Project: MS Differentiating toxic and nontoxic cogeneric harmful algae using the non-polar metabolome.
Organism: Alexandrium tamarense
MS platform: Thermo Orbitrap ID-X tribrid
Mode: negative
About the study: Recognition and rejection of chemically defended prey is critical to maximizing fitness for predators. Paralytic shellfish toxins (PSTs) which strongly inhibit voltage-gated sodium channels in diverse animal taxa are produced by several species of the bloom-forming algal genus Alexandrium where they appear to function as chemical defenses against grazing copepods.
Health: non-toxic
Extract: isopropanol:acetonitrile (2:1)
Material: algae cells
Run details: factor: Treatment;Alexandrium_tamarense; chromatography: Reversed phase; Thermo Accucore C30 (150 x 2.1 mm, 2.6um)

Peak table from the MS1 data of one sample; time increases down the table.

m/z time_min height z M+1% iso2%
1315.866 7.02 8.1e4 1 118 -
1121.750 7.03 4.9e5 1 75 29
1189.737 7.03 1.4e5 1 74 -
748.403 7.04 2.0e5 1 41 -
665.620 7.04 1.3e5 - - -
218.989 7.04 9.8e4 - - -
1185.784 7.05 3.1e5 1 79 29
945.683 7.05 2.5e5 1 58 18
1147.765 7.06 3.8e5 1 65 28
1696.152 7.06 1.4e5 1 98 79
1215.753 7.06 1.0e5 1 63 -
644.575 7.06 9.2e4 - - -
1105.793 7.07 1.5e5 1 76 -
1273.812 7.08 3.6e5 1 94 45
1840.465 7.08 2.7e5 1 118 -
1054.807 7.08 2.4e5 1 63 24
1231.840 7.08 1.8e5 1 104 46
1839.462 7.08 1.2e5 - - -
1148.810 7.09 1.8e5 1 59 33
1341.800 7.09 8.5e4 1 85 -
831.636 7.10 3.8e5 1 54 21
958.751 7.10 1.5e5 1 89 -
319.001 7.10 7.4e4 - - -
1596.119 7.11 1.9e5 1 105 71
1102.776 7.11 1.3e5 1 70 -
629.024 7.11 7.8e4 - - -
933.756 7.12 3.0e5 1 65 30
712.578 7.12 1.9e5 - - -
781.562 7.12 1.6e5 1 75 -
933.683 7.12 1.2e5 1 71 -
609.594 7.13 3.1e5 1 37 -
1060.804 7.14 1.0e5 1 80 -
1103.846 7.14 9.2e4 1 73 -
429.017 7.14 7.6e4 - - -
248.961 7.15 4.3e5 - - -
1914.481 7.15 2.3e5 1 115 -
1913.480 7.15 1.1e5 - - -
1162.825 7.16 1.2e5 1 83 -
1060.768 7.17 9.9e4 1 80 -
1037.780 7.17 8.8e4 1 74 -
932.442 7.18 7.7e4 - - -
323.013 7.20 1.4e5 - - -
533.043 7.20 8.7e4 - - -
563.032 7.21 8.0e4 - - -
1117.862 7.22 1.2e5 1 51 -
1068.822 7.22 1.2e5 1 81 -
1457.944 7.23 2.3e5 1 95 53
732.446 7.23 2.6e5 2 107 -
1487.883 7.23 1.8e5 1 89 50
419.032 7.23 1.3e5 - - -
1114.662 7.23 8.5e4 - - -
1010.788 7.23 7.9e4 - - -
958.751 7.24 2.1e5 1 84 -
300.102 7.24 7.7e4 - - -
1431.929 7.24 7.7e4 1 87 -
1279.754 7.25 1.4e5 1 91 38
1066.807 7.25 1.1e5 1 70 -
333.018 7.25 7.8e4 - - -
1386.947 7.26 1.3e5 1 49 -
1230.742 7.26 7.4e4 - - -
351.008 7.27 9.2e4 - - -
1692.138 7.28 7.7e4 1 74 46
180.973 7.29 1.1e5 - - -
1082.837 7.29 1.0e5 1 94 -
226.995 7.29 8.4e4 - - -
1433.943 7.30 1.2e5 1 97 47
401.005 7.32 7.6e4 - - -
1383.927 7.34 4.5e5 1 93 43
776.434 7.34 1.2e5 1 43 -
1080.822 7.34 9.7e4 1 72 -
1466.974 7.34 9.2e4 - - -
1062.820 7.35 2.3e5 1 72 -
1371.055 7.35 1.5e5 1 109 40
451.002 7.35 9.9e4 - - -
415.021 7.35 8.1e4 - - -
520.911 7.35 7.6e4 - - -
368.999 7.36 8.0e4 - - -
452.923 7.37 1.4e5 - - -
593.082 7.38 1.1e5 - - -
384.935 7.39 1.7e5 - - -
383.014 7.39 9.1e4 - - -
481.030 7.39 7.6e4 - - -
316.948 7.40 1.8e5 - - -
1435.959 7.40 1.4e5 1 80 52
1407.961 7.42 1.1e5 1 93 -
1688.117 7.42 8.6e4 1 89 46
1485.975 7.43 8.3e4 1 63 42
1569.980 7.46 3.8e5 1 97 44
773.495 7.46 1.5e5 2 78 -
1588.085 7.49 1.4e5 1 99 48
1411.959 7.50 2.8e5 1 107 47
1521.918 7.50 1.2e5 1 90 75
1635.167 7.51 8.4e4 1 89 54
950.433 7.54 3.3e5 1 61 12
158.975 7.54 2.2e5 - - -
1514.070 7.55 1.6e5 1 92 43
1488.054 7.55 8.5e4 1 104 -
1566.969 7.57 9.6e4 1 94 54
1592.992 7.58 1.1e5 1 157 90
341.004 7.59 1.9e5 - - -
